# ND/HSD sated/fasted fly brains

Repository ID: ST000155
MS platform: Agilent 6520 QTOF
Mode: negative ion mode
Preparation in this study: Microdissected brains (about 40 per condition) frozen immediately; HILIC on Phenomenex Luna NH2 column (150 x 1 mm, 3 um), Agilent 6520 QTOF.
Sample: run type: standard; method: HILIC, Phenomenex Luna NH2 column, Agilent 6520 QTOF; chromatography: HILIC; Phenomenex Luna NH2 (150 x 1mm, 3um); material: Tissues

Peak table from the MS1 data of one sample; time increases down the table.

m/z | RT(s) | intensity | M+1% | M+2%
550.768 | 1483 | 9.6e2 | - | -
330.848 | 1483 | 9.2e2 | - | -
684.785 | 1483 | 7.0e2 | - | -
175.960 | 1483 | 6.6e2 | - | -
432.825 | 1484 | 9.7e2 | - | -
516.817 | 1484 | 8.4e2 | - | -
593.777 | 1484 | 7.7e2 | - | -
786.754 | 1484 | 7.0e2 | - | -
700.791 | 1485 | 1.0e3 | - | -
701.797 | 1485 | 8.1e2 | - | -
736.766 | 1485 | 6.3e2 | - | -
372.864 | 1486 | 1.7e3 | - | -
441.872 | 1486 | 1.6e3 | - | -
186.976 | 1486 | 1.6e3 | - | -
374.851 | 1486 | 1.1e3 | 33 | -
371.542 | 1486 | 8.1e2 | - | -
285.045 | 1486 | 8.1e2 | - | -
372.967 | 1486 | 7.8e2 | - | -
252.921 | 1487 | 1.0e3 | - | -
561.816 | 1487 | 6.3e2 | - | -
621.820 | 1487 | 6.2e2 | - | -
318.890 | 1488 | 1.8e3 | - | -
330.908 | 1488 | 1.3e3 | - | -
478.844 | 1488 | 7.4e2 | - | -
143.108 | 1488 | 7.1e2 | - | -
459.829 | 1488 | 6.8e2 | - | -
314.894 | 1489 | 1.2e3 | - | -
198.953 | 1489 | 1.1e3 | - | -
208.071 | 1489 | 8.5e2 | - | -
699.787 | 1489 | 7.1e2 | - | -
345.006 | 1489 | 6.2e2 | - | -
726.782 | 1489 | 6.1e2 | - | -
157.123 | 1490 | 1.3e3 | - | -
275.880 | 1490 | 8.1e2 | - | -
295.888 | 1490 | 6.7e2 | - | -
150.937 | 1491 | 1.5e3 | - | -
254.955 | 1491 | 9.8e2 | - | -
681.792 | 1491 | 8.7e2 | - | -
630.794 | 1491 | 8.1e2 | - | -
516.806 | 1491 | 7.6e2 | - | -
